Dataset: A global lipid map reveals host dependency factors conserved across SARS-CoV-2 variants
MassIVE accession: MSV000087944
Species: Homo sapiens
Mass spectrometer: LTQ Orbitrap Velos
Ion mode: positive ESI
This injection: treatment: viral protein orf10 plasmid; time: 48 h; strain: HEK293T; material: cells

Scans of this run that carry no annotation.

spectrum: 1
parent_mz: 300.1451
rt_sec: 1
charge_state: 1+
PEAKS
283.2291|100
81.0257|19
241.2205|18
273.2475|16
264.1338|14
265.1712|11
252.2168|10
138.0555|9
115.1070|6
197.0721|3
241.9446|3

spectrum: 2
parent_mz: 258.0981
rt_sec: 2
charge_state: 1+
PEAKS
258.0968|100
230.9464|1
233.7673|1
135.1700|1

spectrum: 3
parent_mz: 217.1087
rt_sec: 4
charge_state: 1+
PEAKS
173.1696|100
155.0826|77
199.1090|46
111.0379|10
129.0452|9
194.1458|6
135.0488|4
176.0272|3
161.0891|3

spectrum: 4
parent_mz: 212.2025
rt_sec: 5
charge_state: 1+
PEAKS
153.1536|100
152.1634|94
141.1207|59
122.1651|52
169.9932|44
194.2490|39
87.0523|36
117.0853|26
171.0855|26
180.1745|22
101.1382|17

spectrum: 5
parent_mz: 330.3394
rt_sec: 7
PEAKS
330.3372|100
186.0590|2
98.9843|1
292.8858|1
271.9869|1
118.8457|1
136.8517|1
120.8365|1
91.0147|1
151.8187|1
117.0320|1
271.8455|1
113.9960|1

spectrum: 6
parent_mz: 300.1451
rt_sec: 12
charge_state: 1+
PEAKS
283.1523|100
282.2405|30
241.1306|17
110.9511|16
243.2953|11
150.0936|10
259.0309|9
218.1704|3
81.1084|3
281.3304|3

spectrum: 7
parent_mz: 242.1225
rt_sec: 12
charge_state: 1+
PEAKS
123.1641|100
207.2105|92
225.2565|74
142.1764|57
182.1648|22
200.2500|22
157.0847|18

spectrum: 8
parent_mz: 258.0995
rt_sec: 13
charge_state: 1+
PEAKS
258.0967|100
198.1049|1
93.0195|1
251.7713|1
151.0475|1
150.1513|1
238.2055|1

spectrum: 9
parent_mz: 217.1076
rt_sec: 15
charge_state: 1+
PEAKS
173.0589|100
155.0923|56
199.0770|46
111.1479|16
129.0057|14
133.1115|3
174.1268|3

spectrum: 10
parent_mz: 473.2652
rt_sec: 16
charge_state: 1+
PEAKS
455.2222|100
413.2174|89
357.1615|54
239.1292|53
389.0163|49
415.1367|48
385.0125|38
391.0948|33
456.3212|32
355.0983|31
297.2276|31
405.1317|19
387.9127|16
353.1698|16
360.2442|15
191.0411|11
361.2059|10
394.9961|10
315.9131|9
177.1125|9
295.2818|8
429.3651|4

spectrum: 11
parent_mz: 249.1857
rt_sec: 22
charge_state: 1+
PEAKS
161.0439|100
176.2005|87
221.7583|7
163.0568|5
231.0417|5

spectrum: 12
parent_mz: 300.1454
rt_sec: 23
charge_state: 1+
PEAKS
283.2592|100
268.2171|45
240.0399|33
272.2662|30
256.3033|27
114.0758|24
243.2857|22
282.2198|14
130.1101|8
259.1293|5
118.1355|5
226.2105|5

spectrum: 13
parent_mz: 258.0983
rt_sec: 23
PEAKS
258.0967|100
100.0276|1
112.0959|1

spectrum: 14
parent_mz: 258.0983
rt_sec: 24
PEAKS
241.1815|100
240.5121|42
248.6182|32
223.2254|23
88.2356|6
142.2123|4

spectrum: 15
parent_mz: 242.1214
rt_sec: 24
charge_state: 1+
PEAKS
225.1341|100
224.2231|70
158.2056|16
155.0763|14
207.0960|11
142.0699|11
196.1758|4
81.0260|3

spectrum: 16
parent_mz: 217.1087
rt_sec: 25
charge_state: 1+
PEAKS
173.1176|100
155.1378|68
199.1067|54
111.0324|32
200.0910|20
109.1405|18
175.8647|9
130.0254|7
83.1148|4
161.1402|4

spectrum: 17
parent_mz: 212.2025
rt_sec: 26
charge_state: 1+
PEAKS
86.0953|100
194.1413|64
72.0844|59
140.0699|39
152.1954|33
136.1582|31
195.1525|21
178.1561|12
171.2207|11
155.0969|10
180.2002|9
184.2058|9
185.0738|4

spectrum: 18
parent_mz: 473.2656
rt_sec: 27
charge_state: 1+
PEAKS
415.2667|100
239.2160|63
391.3447|61
412.9976|40
425.1929|34
388.0322|33
303.0157|32
287.2103|30
267.2292|26
357.2683|25
389.0083|25
255.0804|25
277.2094|21
331.2646|17
126.0719|17
456.1042|14
443.0546|14
334.2076|13
241.2847|12
429.0342|11
413.8802|11
309.0731|10

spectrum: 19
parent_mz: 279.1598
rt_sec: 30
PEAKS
220.9703|100
100.0265|46
262.7912|40
227.2674|39
177.0581|39
115.8654|35
163.9102|35
158.0365|33
196.9251|32
279.1560|31
121.9234|29
222.9273|29
92.9784|29

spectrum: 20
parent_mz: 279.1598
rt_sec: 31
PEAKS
204.9912|100
148.9265|46
261.2124|34
180.1439|15
221.0144|15
219.1686|8
207.2119|8
193.1723|8
179.2276|5
235.0952|5
155.1147|5
153.1294|5
251.2227|2
167.0531|2

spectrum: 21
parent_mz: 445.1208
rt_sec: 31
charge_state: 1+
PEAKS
429.1861|100
362.9933|15
341.0823|15
428.4306|13
385.1239|12
426.1524|10
427.0506|9
303.2437|5
371.2750|5
313.1573|5
402.9091|5
305.1754|4
370.1824|4
342.7909|4
223.0070|4
387.0764|4
159.1602|3
429.8983|3
364.1807|3

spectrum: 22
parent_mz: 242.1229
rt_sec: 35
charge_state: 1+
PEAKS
225.1184|100
170.1867|88
81.0908|17
187.9504|10
125.0779|8
155.2037|5
209.1662|4

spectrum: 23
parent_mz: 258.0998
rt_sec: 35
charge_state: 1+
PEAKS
258.0967|100
99.0986|1
193.9336|1
120.1457|1
202.9286|1
102.9668|1
193.9156|1

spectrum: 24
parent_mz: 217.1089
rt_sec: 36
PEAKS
199.0806|100
155.0891|100
173.1114|79
158.0343|11
128.9774|10
147.0941|9
129.9560|9
161.2069|7
200.0153|6
83.1045|5
111.0785|4

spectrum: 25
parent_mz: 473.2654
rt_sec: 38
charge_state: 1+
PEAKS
391.1391|100
413.1499|92
357.4281|66
427.2068|39
167.1042|26
455.4998|26
415.2122|24
352.1027|21
367.3365|21
388.1461|20
408.7972|19
405.2061|18
237.2021|17
293.1320|16
371.3287|15
333.1750|15
248.1901|14
286.1398|12
429.3369|12
456.1994|11
327.2581|9
256.2842|7

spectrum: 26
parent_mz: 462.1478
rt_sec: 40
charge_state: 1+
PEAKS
445.2717|100
444.4869|33
402.3698|11
443.4428|9
376.9811|7
380.1639|7
400.3591|6
313.2479|4
350.3413|4
303.0101|3
323.2502|2

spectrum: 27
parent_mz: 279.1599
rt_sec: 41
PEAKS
220.9714|100
100.0259|38
149.0229|35
162.0989|34
279.1559|32
191.0632|31
129.8443|30
114.8998|29
106.9308|29
116.0655|26

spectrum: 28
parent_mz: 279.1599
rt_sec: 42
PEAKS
205.1017|100
261.1811|54
149.0435|35
139.0971|11
167.1410|11
153.1973|10
99.1084|9
181.1454|9
243.1967|9
220.9488|8
123.0728|8
203.8970|7
159.0473|6
109.1034|6
175.1075|5
151.1021|5
141.0869|4
145.0632|4
205.8443|4
179.2326|3
201.2179|2

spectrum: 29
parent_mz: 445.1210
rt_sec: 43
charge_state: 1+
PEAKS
429.1752|100
341.1249|14
427.2081|14
428.4076|13
363.0452|13
251.7324|6
385.1030|5
302.2651|4
342.0580|4
363.6574|4
387.0234|4
437.0374|3
274.2057|3
408.9827|2
388.0293|2

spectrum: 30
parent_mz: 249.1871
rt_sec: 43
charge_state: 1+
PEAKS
161.0963|100
118.0778|27
176.1194|19
193.1218|9
160.1246|8
126.0954|7
234.0078|6
181.1474|6
217.9611|5

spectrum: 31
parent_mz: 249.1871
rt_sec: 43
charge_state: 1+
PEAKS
161.1728|100
176.0941|96
193.1531|17
160.1953|15
175.0990|12
133.1154|9
135.0885|5
231.2424|4
105.0598|2

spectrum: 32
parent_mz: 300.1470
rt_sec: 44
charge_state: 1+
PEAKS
282.2560|100
283.2847|46
265.1958|13
273.2782|13
199.1240|13
242.2471|11
255.0631|9
103.0843|8
281.2755|7
243.1089|7
111.0732|7
237.1690|6
272.0298|4

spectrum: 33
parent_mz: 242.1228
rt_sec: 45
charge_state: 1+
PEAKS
224.1990|100
225.1736|60
142.0090|12
183.0850|12
207.2545|10
184.1988|9
88.1098|5
170.1972|2

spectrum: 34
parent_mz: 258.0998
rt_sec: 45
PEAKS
258.0967|100
146.9348|1
195.8741|1
248.8159|1
153.0291|1
250.8607|1
159.0692|1
124.1640|1

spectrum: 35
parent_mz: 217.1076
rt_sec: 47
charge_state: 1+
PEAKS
173.1653|100
199.1234|97
155.0877|43
129.0993|17
158.0167|13
176.0711|11
86.0517|9
141.0662|3
141.9253|3
110.9948|2

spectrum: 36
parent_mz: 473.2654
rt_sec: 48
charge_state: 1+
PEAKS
390.9897|100
357.0615|83
388.8978|48
456.3030|42
328.2739|29
382.9972|28
405.1871|28
387.9091|21
224.9580|20
385.2110|20
272.9770|17
267.1638|16
455.4168|15
402.4492|14
425.3740|10
371.3356|9
429.3094|9
393.1800|9
139.0570|9
325.1026|7
332.1194|7
414.7786|6

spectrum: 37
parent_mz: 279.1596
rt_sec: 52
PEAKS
220.9708|100
149.0238|52
196.9264|43
230.0365|27
114.0899|26
248.0607|24
257.1669|24
115.9952|23

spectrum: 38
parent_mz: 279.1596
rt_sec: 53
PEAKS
205.1412|100
261.2673|40
149.0656|35
204.2508|24
215.1598|9
221.1132|8
262.2041|7
238.1020|7
209.2613|6
161.2046|5
141.0583|3
253.2470|3
81.0855|3
109.1078|2
201.1968|2

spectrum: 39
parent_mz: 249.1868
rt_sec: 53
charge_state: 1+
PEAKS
161.0962|100
249.1875|25
118.0781|18
176.1207|15
160.1251|14
104.9927|9
228.0945|7
245.9257|5
97.8839|5
162.1222|5
161.9423|5
173.0262|5

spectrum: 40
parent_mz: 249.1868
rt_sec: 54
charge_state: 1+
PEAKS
176.1370|100
161.1839|61
133.0853|22
160.1994|15
231.1861|10
175.1630|10
147.1599|6
232.0527|5
118.0760|5
193.1883|5
165.1816|2

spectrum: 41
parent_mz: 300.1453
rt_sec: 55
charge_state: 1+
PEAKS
283.3321|100
281.2238|36
264.3174|20
203.1900|12
257.2814|10
265.2622|5
256.3129|5
126.1037|4

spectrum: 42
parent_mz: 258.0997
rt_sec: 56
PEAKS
258.0969|100
216.8314|1
201.0061|1
227.2366|1

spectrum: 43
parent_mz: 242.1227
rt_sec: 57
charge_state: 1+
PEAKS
225.2127|100
182.0783|45
224.2135|42
183.1617|24
142.1402|19
201.0202|17
172.1720|15
161.1570|4
214.2261|4
207.1030|4

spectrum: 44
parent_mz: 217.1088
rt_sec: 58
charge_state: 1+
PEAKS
155.0550|100
173.1122|97
199.1118|70
129.0590|34
158.1630|19
147.1333|9
175.1692|9
111.0832|8
146.1804|6
115.0766|3

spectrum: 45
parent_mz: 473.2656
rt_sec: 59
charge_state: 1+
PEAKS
429.0572|100
391.2263|79
388.1197|72
394.1492|53
415.0979|50
309.0821|40
399.8276|34
330.8426|28
286.2395|27
325.2509|26
160.0655|25
329.1247|22
211.1663|22
456.4554|20
438.1484|16
253.1907|12
164.9879|10
443.0879|9
185.8496|8
404.8546|6
220.2193|4
388.7861|3

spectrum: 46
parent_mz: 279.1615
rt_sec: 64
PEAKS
205.0083|100
149.0164|42
221.0773|16
183.1764|15
233.1941|14
220.1777|9
167.0275|9
144.9626|8
235.2308|8
163.1490|7
164.0844|6
165.9473|6
179.1928|4
240.0319|4
113.1189|4
222.9316|3
225.2515|2

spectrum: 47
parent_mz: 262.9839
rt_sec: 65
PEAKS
245.2335|100
104.9584|22
225.0720|21
244.1902|19
217.1516|12
199.1714|10
129.0362|8
202.9513|7
227.2542|6
149.1570|6
81.0332|4

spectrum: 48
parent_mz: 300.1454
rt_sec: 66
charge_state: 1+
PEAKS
282.2643|100
240.1579|61
141.1595|13
263.9668|10
254.2311|7

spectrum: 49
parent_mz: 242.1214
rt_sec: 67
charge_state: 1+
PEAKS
225.1841|100
171.0849|18
185.1778|17
206.0963|16
183.1766|11
124.0369|11
156.9430|10
155.0898|9
95.1327|8
214.2687|8
128.0660|5
109.0060|4

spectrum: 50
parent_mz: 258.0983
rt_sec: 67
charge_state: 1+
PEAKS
258.0970|100
240.7500|1
234.8827|1
121.8322|1
186.0593|1
101.8683|1
139.8691|1
139.8588|1

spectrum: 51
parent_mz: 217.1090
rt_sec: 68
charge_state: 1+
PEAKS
199.1412|100
173.1437|60
155.0993|31
110.9805|22
129.0424|21
158.0431|9
157.0335|5
59.0728|5
131.0787|4

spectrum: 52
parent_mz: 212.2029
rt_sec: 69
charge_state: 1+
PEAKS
152.1390|100
136.1259|94
153.1895|67
140.1410|14
133.8594|11
126.1607|7
170.9895|5

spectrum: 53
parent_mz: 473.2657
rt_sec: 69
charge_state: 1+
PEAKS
455.0632|100
391.1885|97
338.7847|63
321.0708|55
415.1681|53
413.1941|50
372.8578|49
399.2926|48
353.2958|45
388.0029|42
429.0814|41
416.0182|38
355.0305|30
456.3166|26
369.1634|23
287.1225|19
197.0952|18
327.1611|15
284.3467|13
404.0355|13
385.9123|11
357.3612|10

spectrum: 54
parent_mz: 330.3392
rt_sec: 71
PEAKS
330.3372|100
98.9845|3
186.0579|2
323.9045|1
321.0779|1
199.7986|1
305.3252|1
161.9776|1

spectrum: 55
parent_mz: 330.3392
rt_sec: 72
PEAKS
252.9313|100
119.0555|81
177.0418|66
255.2749|61
270.1031|54
188.1422|50
272.9858|48
175.2070|37
225.0792|34
239.2237|33
271.0364|31
186.1339|30
232.0930|27
294.2608|25
124.0179|24
183.1639|23
244.9424|11
301.0123|9
272.0262|8
132.9928|8
254.0852|6
251.0298|4

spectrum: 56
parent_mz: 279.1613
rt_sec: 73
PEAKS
220.9704|100
245.2755|31
238.2754|29
124.0354|29
111.1206|28
146.1515|28

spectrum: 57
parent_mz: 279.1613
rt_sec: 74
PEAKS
205.0562|100
149.0985|58
261.3152|36
221.1615|32
181.1969|9
219.2157|7
197.1822|7
159.0875|6
169.0754|5
187.2182|4
223.0625|4
167.1129|3
119.1328|3
175.1451|3
243.2572|3
195.0219|2

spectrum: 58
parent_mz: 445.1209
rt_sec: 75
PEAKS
429.2517|100
363.0659|20
428.3421|12
387.1635|9
427.4328|7
341.2719|6
361.1401|4
415.7236|4
385.0433|3
312.2690|3
292.2495|3
357.2872|2
325.2646|2

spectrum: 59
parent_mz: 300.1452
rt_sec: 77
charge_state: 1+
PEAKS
282.1736|100
283.2475|75
240.2276|45
264.0105|20
254.2960|17
272.1295|17
285.2666|16
281.1987|16
180.0011|14
123.0473|14
259.0111|10
225.2792|3

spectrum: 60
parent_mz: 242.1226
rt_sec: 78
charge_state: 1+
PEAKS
224.2587|100
225.1627|62
214.2110|18
183.1223|17
182.1819|13
206.2239|11
142.1177|10
181.0151|9
194.0596|7
145.9251|5
184.1944|5
153.0976|4

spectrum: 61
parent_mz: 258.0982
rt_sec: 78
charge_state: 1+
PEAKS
258.0969|100
186.0588|2
94.9486|1
126.9937|1
121.9500|1

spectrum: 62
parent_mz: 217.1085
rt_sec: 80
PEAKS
155.1912|100
199.0956|83
158.0840|17
129.1656|14
110.9526|14
176.0611|5

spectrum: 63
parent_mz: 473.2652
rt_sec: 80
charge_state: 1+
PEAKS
391.1826|100
415.3372|85
455.8412|67
247.2269|66
429.2633|62
454.9550|47
389.0580|43
128.1110|40
443.3321|34
357.2808|27
430.0980|26
339.1107|22
361.3524|19
341.0977|19
355.0088|16
439.0859|14
388.0972|13
413.1012|12
414.0865|8
352.9626|8
387.2869|3
